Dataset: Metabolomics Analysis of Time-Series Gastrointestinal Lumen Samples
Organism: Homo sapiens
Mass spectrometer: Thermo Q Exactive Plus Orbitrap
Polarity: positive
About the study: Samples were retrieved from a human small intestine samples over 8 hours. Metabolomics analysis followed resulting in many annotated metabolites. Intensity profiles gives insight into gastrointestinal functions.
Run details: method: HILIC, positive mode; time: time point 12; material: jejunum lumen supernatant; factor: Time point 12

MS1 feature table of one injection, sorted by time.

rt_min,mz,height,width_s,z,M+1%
2.24,478.3538,3.0e5,6,1,32
2.25,146.9807,9.1e5,6,1,4
2.25,88.1123,8.3e5,7,-,-
2.27,102.1280,1.2e6,5,-,-
2.28,214.0363,3.3e5,4,-,-
2.29,60.0447,7.2e5,4,1,4
2.29,163.1333,1.0e6,16,-,-
2.29,454.3537,8.5e5,6,1,28
2.29,373.2747,3.4e5,6,1,29
2.31,74.0966,1.8e6,6,-,-
2.32,102.1280,1.3e6,7,-,-
2.32,214.1492,5.4e5,4,-,-
2.33,146.0816,5.3e5,3,-,-
2.34,86.0602,9.2e5,3,-,-
2.35,214.0331,5.7e5,21,1,12
2.35,283.1295,2.6e5,5,-,-
2.35,214.1023,9.2e5,41,-,-
2.35,346.1982,5.0e5,22,1,21
2.35,95.0494,4.2e5,20,-,-
2.35,124.0873,3.8e5,7,-,-
2.37,583.2565,2.6e6,11,1,36
2.37,214.1448,4.4e5,5,-,-
2.37,451.3541,3.5e5,6,1,28
2.37,582.2482,2.7e5,10,-,-
2.40,60.0447,7.1e5,5,-,-
2.40,226.1082,3.1e5,10,-,-
2.41,74.0966,1.8e6,2,-,-
2.41,396.1122,1.2e6,6,1,18
2.41,160.0972,3.8e5,5,-,-
2.42,214.0359,3.0e5,5,1,12
2.42,180.1024,2.8e5,3,-,-
2.43,60.0447,7.5e5,2,-,-
2.44,214.1475,5.5e5,11,-,-
2.44,118.0655,2.4e6,1,-,-
2.44,74.0966,1.9e6,2,-,-
2.44,102.1280,1.2e6,4,-,-
2.44,412.3068,6.2e5,5,1,26
2.45,88.1123,8.2e5,11,-,-
2.47,102.1280,1.2e6,2,-,-
2.47,60.0447,8.5e5,3,-,-
